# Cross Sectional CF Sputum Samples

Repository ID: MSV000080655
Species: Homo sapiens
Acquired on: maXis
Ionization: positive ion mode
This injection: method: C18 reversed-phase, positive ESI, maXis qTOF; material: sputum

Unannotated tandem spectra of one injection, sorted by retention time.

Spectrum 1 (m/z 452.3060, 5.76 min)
280.2839, 100; 298.2952, 28; 281.2848, 24; 299.2960, 15; 98.9486, 14; 154.9825, 14; 434.2928, 10; 282.3008, 8; 452.3072, 7; 231.9207, 7; 98.0615, 7; 119.0520, 6; 84.0425, 6; 229.1526, 6

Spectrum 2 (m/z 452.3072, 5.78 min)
280.2843, 100; 281.2884, 25; 298.2973, 21; 154.9839, 19; 177.1523, 9; 298.3418, 9; 119.0546, 9; 123.0514, 9; 184.0564, 9; 452.3070, 9; 299.2973, 8; 165.0221, 8; 85.0429, 8; 159.0217, 8

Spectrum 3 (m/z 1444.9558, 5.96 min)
482.3187, 100; 963.6391, 35; 483.3210, 32; 964.6464, 15; 484.3262, 10; 965.6458, 9; 367.1457, 4; 763.5709, 4; 184.0536, 4; 352.0817, 4; 967.6284, 4; 513.6506, 4; 1295.7028, 4; 264.1578, 3

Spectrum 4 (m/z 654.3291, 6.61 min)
581.2396, 100; 637.3017, 85; 582.2423, 44; 638.3036, 35; 525.1747, 29; 393.0766, 20; 337.0095, 12; 639.3152, 12; 583.2410, 12; 526.1733, 11; 375.2119, 10; 469.1101, 10; 147.0907, 7; 253.1781, 7

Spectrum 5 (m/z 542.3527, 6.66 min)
499.3076, 100; 176.9679, 30; 500.3142, 27; 501.3218, 26; 524.3655, 15; 197.0581, 15; 145.9718, 15; 501.4111, 14; 502.3354, 13; 225.0533, 12; 257.2147, 12; 184.0481, 11; 177.9708, 10; 270.2628, 10

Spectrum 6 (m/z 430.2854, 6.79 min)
430.2828, 100; 318.1560, 34; 121.0325, 30; 149.0305, 24; 139.0442, 23; 120.0475, 17; 195.1130, 17; 282.2249, 17; 95.0504, 16; 137.0671, 16; 136.0494, 16; 319.1537, 16; 109.0667, 16; 231.1102, 15

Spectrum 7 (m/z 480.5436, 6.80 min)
480.5438, 100; 270.2933, 8; 190.1040, 7; 232.7906, 7; 478.3762, 7; 219.1520, 7; 182.0950, 6; 147.0862, 6; 93.0312, 6; 161.0666, 6; 201.1455, 6; 237.1272, 6; 172.1467, 6; 277.2009, 6

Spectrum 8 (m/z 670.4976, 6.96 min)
670.4968, 100; 558.3710, 23; 559.3720, 18; 184.0539, 10; 446.2430, 9; 311.2836, 6; 558.4409, 5; 276.1115, 5; 205.1223, 5; 560.3726, 5; 667.4061, 4; 534.7128, 4; 204.1125, 4; 481.8668, 4

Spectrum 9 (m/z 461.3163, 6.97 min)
461.3179, 100; 109.0695, 20; 83.0500, 15; 139.0466, 15; 271.8217, 15; 155.0400, 15; 445.3557, 15; 135.0954, 14; 402.2083, 14; 161.0715, 14; 148.0909, 14; 159.0866, 14; 161.1017, 14; 183.0405, 14

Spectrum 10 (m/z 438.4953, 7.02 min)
438.4958, 100; 226.2332, 3; 214.2332, 3; 186.1989, 3; 243.2734, 2; 272.2812, 2; 213.2269, 2; 213.7672, 2; 233.9814, 2; 275.1889, 2; 435.6658, 2; 296.9919, 2; 161.1045, 2; 399.2562, 2

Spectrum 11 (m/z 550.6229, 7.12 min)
550.6224, 100; 183.0437, 9; 225.0600, 7; 121.0304, 7; 489.3090, 7; 109.0294, 7; 548.6063, 6; 298.3377, 6; 122.0959, 5; 376.1783, 5; 296.1839, 5; 200.0447, 4; 233.1628, 4; 147.0188, 4

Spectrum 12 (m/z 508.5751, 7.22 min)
508.5754, 100; 256.2432, 6; 262.2348, 5; 506.5592, 5; 381.3245, 3; 470.3378, 3; 270.3041, 3; 271.3011, 3; 200.1768, 3; 479.0174, 2; 484.7954, 2; 98.0616, 2; 492.5461, 2; 206.0410, 2

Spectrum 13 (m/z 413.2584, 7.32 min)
413.2585, 100; 301.1260, 81; 188.9944, 47; 303.1281, 18; 302.1253, 17; 301.1811, 15; 79.0150, 12; 244.2736, 11; 189.9907, 11; 195.1675, 10; 319.1296, 10; 131.0539, 10; 111.0128, 9; 137.0322, 9

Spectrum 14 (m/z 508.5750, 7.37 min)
508.5750, 100; 464.5174, 6; 270.3020, 3; 83.0483, 3; 256.2544, 3; 497.9003, 3; 88.0250, 2; 506.4098, 2; 145.9718, 2; 190.9081, 2; 140.0443, 2; 506.5555, 2; 256.2747, 2; 285.2758, 2

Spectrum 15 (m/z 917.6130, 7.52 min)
527.2958, 100; 471.2310, 91; 415.1679, 81; 782.5673, 56; 732.4244, 39; 146.9560, 33; 638.3051, 32; 416.1767, 31; 563.2127, 29; 564.2338, 27; 184.0506, 24; 637.2974, 24; 473.2414, 24; 583.3557, 23

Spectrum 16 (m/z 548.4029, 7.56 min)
376.3854, 100; 394.3926, 33; 377.3878, 32; 548.4050, 29; 530.3865, 20; 395.3983, 13; 154.9831, 12; 474.3582, 11; 109.0661, 8; 151.1205, 8; 172.9903, 8; 182.1781, 7; 376.4402, 7; 95.0540, 7

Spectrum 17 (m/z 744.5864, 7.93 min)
184.0510, 100; 288.9948, 10; 177.0304, 10; 132.9639, 10; 568.8726, 9; 603.5352, 8; 129.0698, 8; 183.1644, 8; 101.0796, 8; 673.2480, 8; 572.4200, 8; 136.0484, 7; 365.1938, 7; 308.2815, 7
